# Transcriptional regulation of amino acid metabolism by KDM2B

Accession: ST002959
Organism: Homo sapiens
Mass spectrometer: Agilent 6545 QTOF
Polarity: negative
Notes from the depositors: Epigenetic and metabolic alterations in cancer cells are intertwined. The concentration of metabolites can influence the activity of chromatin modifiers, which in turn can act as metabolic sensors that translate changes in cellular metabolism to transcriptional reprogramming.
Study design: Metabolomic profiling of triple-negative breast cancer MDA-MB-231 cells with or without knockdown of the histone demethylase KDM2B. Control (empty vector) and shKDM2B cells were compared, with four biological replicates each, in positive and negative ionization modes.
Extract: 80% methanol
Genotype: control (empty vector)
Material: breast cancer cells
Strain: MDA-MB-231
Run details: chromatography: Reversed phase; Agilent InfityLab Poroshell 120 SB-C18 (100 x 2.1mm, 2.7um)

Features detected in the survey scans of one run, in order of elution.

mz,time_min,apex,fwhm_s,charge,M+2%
297.0704,1.46,1.0e5,4,-,-
438.9461,1.46,8.3e4,4,-,-
234.0301,1.46,6.3e4,4,-,-
386.8312,1.46,6.3e4,3,-,-
581.9150,1.46,4.6e4,6,-,-
346.0215,1.46,4.3e4,3,-,-
355.0289,1.46,4.2e4,3,-,-
496.9046,1.46,3.9e4,4,-,-
696.0442,1.46,3.5e4,4,-,-
340.8983,1.46,3.4e4,3,-,-
288.0529,1.48,3.1e5,3,-,-
190.0171,1.48,2.9e5,7,-,-
111.0186,1.48,2.3e5,6,-,-
315.0812,1.48,4.6e4,3,-,-
550.9554,1.48,4.5e4,12,-,-
535.9556,1.48,4.2e4,6,-,-
518.0997,1.48,3.8e4,3,-,-
112.0391,1.49,2.8e5,5,-,-
261.9632,1.49,2.6e5,3,-,-
214.0326,1.49,2.4e5,4,-,-
266.0048,1.49,2.4e5,3,-,-
192.0325,1.49,2.1e5,3,-,-
244.0223,1.49,1.9e5,4,-,-
182.0216,1.49,1.7e5,4,-,-
98.0232,1.49,1.7e5,6,-,-
521.9577,1.49,1.5e5,7,-,-
286.0699,1.49,1.2e5,4,-,-
496.1180,1.49,9.6e4,4,-,-
247.9764,1.49,9.6e4,5,-,-
271.9920,1.49,8.5e4,4,-,-
104.0338,1.49,7.9e4,8,-,-
319.9214,1.49,7.8e4,4,-,-
321.9186,1.49,7.1e4,4,-,-
230.0473,1.49,6.7e4,4,-,-
225.9858,1.49,6.1e4,8,-,-
579.9156,1.49,5.4e4,7,-,-
269.9589,1.49,5.3e4,4,-,-
282.0207,1.49,4.8e4,4,-,-
337.0555,1.49,4.4e4,4,-,-
643.8893,1.49,4.1e4,4,-,-
